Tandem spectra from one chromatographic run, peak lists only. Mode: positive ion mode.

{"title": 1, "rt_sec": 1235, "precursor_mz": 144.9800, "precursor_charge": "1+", "mz_values": [59.0608, 62.9295, 85.0397, 103.9555, 116.9720, 121.9661, 122.9698, 144.9822], "intensity_values": [1, 17, 2, 11, 1, 100, 1, 4]}

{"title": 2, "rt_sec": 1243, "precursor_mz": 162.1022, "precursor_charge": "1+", "mz_values": [90.9768, 117.9794, 121.0162, 139.0268, 145.0766, 162.1022], "intensity_values": [11, 2, 15, 14, 3, 100]}

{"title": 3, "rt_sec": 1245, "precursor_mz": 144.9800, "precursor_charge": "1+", "mz_values": [59.0609, 62.9295, 85.0398, 103.9556, 116.9720, 118.9673, 121.9662, 122.9698, 144.9823], "intensity_values": [1, 16, 2, 11, 1, 1, 100, 1, 4]}

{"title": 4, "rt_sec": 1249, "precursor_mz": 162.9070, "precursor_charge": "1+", "mz_values": [81.8753, 90.9767, 111.9793, 121.0165, 122.0717, 139.0263, 153.8521], "intensity_values": [9, 100, 12, 48, 17, 21, 10]}

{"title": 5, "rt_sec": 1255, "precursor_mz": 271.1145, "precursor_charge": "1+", "mz_values": [64.9489, 64.9778, 108.0070, 128.8731, 135.0031, 230.1399, 230.1628, 271.1147], "intensity_values": [2, 3, 3, 3, 16, 5, 3, 100]}

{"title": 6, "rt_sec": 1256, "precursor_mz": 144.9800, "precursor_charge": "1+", "mz_values": [59.0608, 62.9295, 85.0397, 103.9556, 116.9720, 121.9662, 122.9698, 144.9822], "intensity_values": [1, 17, 1, 11, 1, 100, 1, 4]}

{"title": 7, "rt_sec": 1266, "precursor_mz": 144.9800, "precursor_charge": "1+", "mz_values": [62.9294, 85.0397, 103.9555, 116.9719, 121.9661, 122.9698, 144.9821], "intensity_values": [16, 1, 11, 1, 100, 2, 4]}

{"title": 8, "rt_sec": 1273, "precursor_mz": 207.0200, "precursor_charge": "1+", "mz_values": [60.0080, 73.0652, 80.9481, 90.9203, 103.0486, 115.9641, 124.0869, 133.9749, 148.0870, 149.0705, 165.1135, 165.9913, 166.0979, 184.0024, 190.0974], "intensity_values": [3, 5, 18, 3, 4, 100, 7, 36, 15, 5, 62, 19, 15, 17, 20]}

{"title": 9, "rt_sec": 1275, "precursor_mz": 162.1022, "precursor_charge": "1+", "mz_values": [90.9767, 103.8976, 117.9794, 121.0164, 122.0712, 139.0269, 142.0215, 162.1023], "intensity_values": [12, 2, 3, 25, 3, 25, 2, 100]}

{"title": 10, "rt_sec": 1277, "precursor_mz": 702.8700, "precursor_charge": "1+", "mz_values": [73.9536, 79.0236, 90.8652, 90.9766, 140.0371, 147.9797, 158.9643, 184.0737, 226.9517, 226.9720, 362.9264, 689.0151], "intensity_values": [4, 5, 5, 51, 5, 5, 67, 23, 100, 7, 11, 6]}

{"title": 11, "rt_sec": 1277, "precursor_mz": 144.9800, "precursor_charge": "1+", "mz_values": [62.9295, 85.0397, 103.9556, 121.9661, 122.9697, 144.9822], "intensity_values": [17, 1, 11, 100, 1, 4]}

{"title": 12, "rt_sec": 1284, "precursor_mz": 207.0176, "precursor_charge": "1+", "mz_values": [73.0653, 80.9481, 83.0609, 91.0679, 115.9641, 124.0875, 133.9748, 148.0874, 156.9916, 165.1133, 165.9910, 166.0983, 184.0016, 190.0981], "intensity_values": [4, 7, 7, 4, 100, 19, 35, 14, 4, 67, 7, 9, 18, 16]}

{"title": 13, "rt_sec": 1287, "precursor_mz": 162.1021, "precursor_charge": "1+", "mz_values": [90.9766, 121.0164, 121.0761, 139.0270, 162.1024], "intensity_values": [17, 23, 4, 15, 100]}

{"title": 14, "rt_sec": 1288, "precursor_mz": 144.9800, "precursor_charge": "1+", "mz_values": [62.9295, 103.9556, 121.9662, 122.9698, 144.9822], "intensity_values": [16, 11, 100, 1, 4]}

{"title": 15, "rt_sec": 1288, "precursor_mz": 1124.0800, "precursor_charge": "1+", "mz_values": [107.1137, 109.9381, 207.8735, 251.7625, 559.5189, 560.5211, 587.5492, 588.5533], "intensity_values": [5, 4, 5, 5, 97, 23, 100, 26]}

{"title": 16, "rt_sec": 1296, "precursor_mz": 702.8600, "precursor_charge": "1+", "mz_values": [89.9796, 90.9767, 158.9643, 184.0736, 226.9310, 226.9519, 362.9271, 478.4405, 679.0197], "intensity_values": [3, 55, 58, 3, 6, 100, 17, 4, 4]}

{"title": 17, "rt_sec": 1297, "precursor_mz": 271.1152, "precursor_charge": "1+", "mz_values": [55.0075, 55.9398, 95.0028, 115.9261, 135.0028, 148.0874, 162.9977, 225.1096, 271.1146], "intensity_values": [3, 3, 4, 4, 32, 4, 5, 4, 100]}

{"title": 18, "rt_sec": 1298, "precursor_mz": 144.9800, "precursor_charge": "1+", "mz_values": [62.9295, 103.9556, 121.9662, 122.9698, 144.9822], "intensity_values": [15, 11, 100, 1, 4]}

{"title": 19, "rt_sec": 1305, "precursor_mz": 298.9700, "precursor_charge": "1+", "mz_values": [66.9118, 90.9767, 119.1127, 162.9979, 184.8898, 230.9859], "intensity_values": [2, 36, 2, 100, 3, 3]}

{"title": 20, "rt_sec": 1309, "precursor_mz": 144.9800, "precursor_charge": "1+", "mz_values": [62.9295, 103.9556, 121.9662, 122.9699, 144.9823], "intensity_values": [16, 11, 100, 1, 4]}

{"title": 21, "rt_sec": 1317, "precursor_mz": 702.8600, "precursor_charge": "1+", "mz_values": [53.9090, 59.0496, 76.9255, 90.9769, 112.9118, 130.8302, 141.1328, 147.1393, 149.9265, 158.9640, 226.9515, 294.9374, 355.8708, 362.9267], "intensity_values": [2, 3, 3, 44, 3, 3, 3, 3, 3, 59, 100, 7, 4, 8]}

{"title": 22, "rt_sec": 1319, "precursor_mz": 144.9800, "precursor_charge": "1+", "mz_values": [62.9295, 103.9555, 121.9661, 122.9697, 144.9821], "intensity_values": [17, 11, 100, 2, 4]}

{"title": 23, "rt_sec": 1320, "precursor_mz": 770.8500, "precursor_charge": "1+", "mz_values": [54.0376, 75.0732, 90.9766, 158.9646, 226.9517, 362.9270, 453.4111, 550.5862, 573.3227], "intensity_values": [4, 5, 33, 57, 100, 21, 6, 7, 6]}

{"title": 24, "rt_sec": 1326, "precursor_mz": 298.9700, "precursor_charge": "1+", "mz_values": [84.8671, 90.9767, 162.9977, 184.8882, 230.9858], "intensity_values": [3, 36, 100, 4, 5]}

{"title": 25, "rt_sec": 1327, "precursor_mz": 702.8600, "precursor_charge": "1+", "mz_values": [59.0497, 90.9766, 92.0391, 158.9640, 226.9514, 317.8053, 362.9271, 475.9386, 567.0792], "intensity_values": [5, 46, 3, 59, 100, 3, 11, 3, 3]}

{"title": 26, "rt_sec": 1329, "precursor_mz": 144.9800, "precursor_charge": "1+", "mz_values": [62.9294, 80.9395, 103.9556, 121.9662, 122.9697, 144.9822], "intensity_values": [16, 1, 11, 100, 1, 4]}

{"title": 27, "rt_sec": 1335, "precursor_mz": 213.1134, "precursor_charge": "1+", "mz_values": [88.0757, 213.1134], "intensity_values": [4, 100]}

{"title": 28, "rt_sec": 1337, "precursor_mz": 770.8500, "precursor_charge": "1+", "mz_values": [50.9701, 72.0424, 72.9912, 88.9835, 90.9768, 128.9536, 158.9646, 164.8622, 226.9514, 231.2019, 249.2808, 279.8262, 362.9264, 571.9649], "intensity_values": [3, 4, 4, 4, 49, 4, 53, 5, 100, 5, 5, 5, 21, 5]}

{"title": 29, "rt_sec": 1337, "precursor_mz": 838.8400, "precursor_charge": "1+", "mz_values": [73.9136, 84.0857, 90.9769, 158.9646, 226.9518, 362.9263, 486.7721], "intensity_values": [6, 5, 40, 45, 100, 6, 7]}

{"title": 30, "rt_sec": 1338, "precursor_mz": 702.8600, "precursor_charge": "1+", "mz_values": [64.9778, 71.0860, 82.8843, 90.9766, 111.9999, 158.9643, 215.8028, 226.9517, 294.9389, 362.9247, 418.3441, 429.0022], "intensity_values": [3, 2, 2, 61, 3, 67, 3, 100, 3, 10, 3, 3]}

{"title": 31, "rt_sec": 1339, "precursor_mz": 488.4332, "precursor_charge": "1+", "mz_values": [59.0608, 60.9314, 80.9480, 90.9769, 158.8706, 158.9642, 164.0837, 165.0910, 216.9239, 222.0346, 226.9529, 322.8346, 411.9551, 430.3806, 431.3851], "intensity_values": [100, 3, 6, 6, 4, 4, 14, 29, 6, 4, 6, 4, 4, 41, 6]}

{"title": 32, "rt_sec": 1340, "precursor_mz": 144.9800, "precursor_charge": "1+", "mz_values": [62.9294, 103.9555, 121.9661, 122.9699, 144.9821], "intensity_values": [16, 11, 100, 1, 4]}

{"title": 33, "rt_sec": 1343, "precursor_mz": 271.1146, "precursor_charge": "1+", "mz_values": [52.0829, 61.9838, 135.0029, 162.9979, 271.1144], "intensity_values": [4, 5, 52, 7, 100]}

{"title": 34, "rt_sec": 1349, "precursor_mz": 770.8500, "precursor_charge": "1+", "mz_values": [63.0638, 90.9766, 107.0899, 158.9642, 222.9626, 226.9516, 302.0825, 332.1020, 362.9261, 494.4441, 601.2009], "intensity_values": [5, 44, 5, 59, 5, 100, 5, 5, 32, 5, 5]}

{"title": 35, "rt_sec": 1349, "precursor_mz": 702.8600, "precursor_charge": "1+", "mz_values": [83.9882, 90.9767, 129.9907, 144.1461, 158.9641, 226.9515, 256.8552, 362.9265, 430.9073, 491.7428], "intensity_values": [3, 50, 3, 3, 74, 100, 3, 16, 4, 3]}

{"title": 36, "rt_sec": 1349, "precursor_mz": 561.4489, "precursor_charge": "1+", "mz_values": [63.0366, 272.1656, 439.0479, 479.8626, 526.6484, 561.4477], "intensity_values": [6, 7, 8, 8, 8, 100]}

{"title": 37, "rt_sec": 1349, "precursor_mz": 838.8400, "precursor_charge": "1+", "mz_values": [90.9767, 158.9642, 226.9514, 362.9286, 733.5207], "intensity_values": [45, 46, 100, 9, 6]}

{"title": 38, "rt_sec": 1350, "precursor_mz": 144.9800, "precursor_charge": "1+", "mz_values": [62.9294, 80.9394, 103.9555, 121.9661, 122.9698, 144.9822], "intensity_values": [16, 1, 10, 100, 1, 4]}

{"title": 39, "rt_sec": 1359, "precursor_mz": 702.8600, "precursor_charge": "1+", "mz_values": [57.0791, 90.9766, 97.9984, 158.9641, 226.9515, 227.2015, 362.9265], "intensity_values": [2, 46, 2, 65, 100, 3, 13]}

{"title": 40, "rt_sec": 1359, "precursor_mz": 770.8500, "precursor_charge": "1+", "mz_values": [90.9766, 95.0424, 138.1259, 158.9640, 174.2177, 226.9308, 226.9515, 236.0546, 362.9269, 523.7751, 591.0861, 618.0885], "intensity_values": [34, 3, 3, 52, 4, 6, 100, 3, 17, 4, 4, 3]}

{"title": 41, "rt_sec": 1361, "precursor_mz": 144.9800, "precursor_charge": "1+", "mz_values": [62.9294, 103.9555, 121.9661, 122.9697, 144.9822], "intensity_values": [16, 12, 100, 1, 4]}

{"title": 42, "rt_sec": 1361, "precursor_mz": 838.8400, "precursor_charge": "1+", "mz_values": [90.9764, 92.9982, 158.9641, 226.9517, 324.3058, 362.9276, 430.9146, 635.8391], "intensity_values": [51, 4, 48, 100, 5, 8, 6, 5]}

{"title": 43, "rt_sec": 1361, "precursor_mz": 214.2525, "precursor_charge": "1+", "mz_values": [101.0138, 214.2529], "intensity_values": [2, 100]}

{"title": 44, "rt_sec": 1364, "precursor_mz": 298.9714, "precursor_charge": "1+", "mz_values": [90.9768, 100.9192, 110.1142, 110.1236, 153.8620, 162.9978, 164.0009, 176.9755, 184.8899, 230.9865, 251.0532], "intensity_values": [41, 2, 2, 3, 3, 100, 4, 2, 4, 5, 3]}

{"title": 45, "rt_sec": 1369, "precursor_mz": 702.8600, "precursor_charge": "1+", "mz_values": [53.9873, 55.9402, 86.0644, 90.9765, 151.1265, 158.9640, 226.9515, 294.9388, 362.9258], "intensity_values": [2, 1, 2, 48, 2, 56, 100, 3, 13]}

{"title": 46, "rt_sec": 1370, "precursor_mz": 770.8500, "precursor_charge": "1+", "mz_values": [68.9265, 70.9670, 70.9796, 90.9767, 158.9642, 168.1009, 168.1174, 226.9515, 362.9275, 429.4732, 430.9140], "intensity_values": [3, 2, 3, 42, 59, 2, 3, 100, 16, 3, 5]}

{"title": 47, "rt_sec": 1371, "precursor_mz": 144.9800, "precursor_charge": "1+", "mz_values": [59.0608, 62.9294, 103.9555, 121.9661, 122.9697, 144.9822], "intensity_values": [1, 17, 11, 100, 1, 4]}

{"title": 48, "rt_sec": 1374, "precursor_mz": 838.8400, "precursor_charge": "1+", "mz_values": [90.9768, 158.9645, 226.9518, 299.9271, 362.9271, 378.8947, 475.7718, 551.4780, 664.0063, 707.9604], "intensity_values": [40, 64, 100, 5, 11, 6, 5, 5, 5, 5]}

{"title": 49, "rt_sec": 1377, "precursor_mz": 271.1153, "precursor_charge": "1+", "mz_values": [64.9141, 135.0024, 148.0871, 225.1091, 230.1401, 251.1873, 265.7351, 271.1149], "intensity_values": [3, 30, 3, 4, 5, 3, 3, 100]}

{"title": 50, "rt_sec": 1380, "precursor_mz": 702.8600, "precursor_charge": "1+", "mz_values": [90.9767, 158.9642, 226.9518, 294.9387, 305.0873, 352.0840, 362.9276, 632.0786], "intensity_values": [54, 60, 100, 8, 2, 2, 13, 2]}

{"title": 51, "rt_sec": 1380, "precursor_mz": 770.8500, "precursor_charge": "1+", "mz_values": [90.9766, 158.9640, 226.9516, 362.9292, 430.9165, 569.0200, 665.4811], "intensity_values": [55, 63, 100, 16, 6, 4, 4]}

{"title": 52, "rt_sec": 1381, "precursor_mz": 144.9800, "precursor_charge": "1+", "mz_values": [59.0608, 62.9295, 103.9555, 121.9661, 122.9699, 144.9822], "intensity_values": [1, 17, 12, 100, 1, 4]}

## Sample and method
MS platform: Q-Exactive plus
Study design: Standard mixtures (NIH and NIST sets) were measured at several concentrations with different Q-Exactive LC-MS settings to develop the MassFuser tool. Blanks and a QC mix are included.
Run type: standard
Method: MS1 resolution 17K, TOP8
Dose: 0.25 relative concentration
Material: NIST standard mixture
Data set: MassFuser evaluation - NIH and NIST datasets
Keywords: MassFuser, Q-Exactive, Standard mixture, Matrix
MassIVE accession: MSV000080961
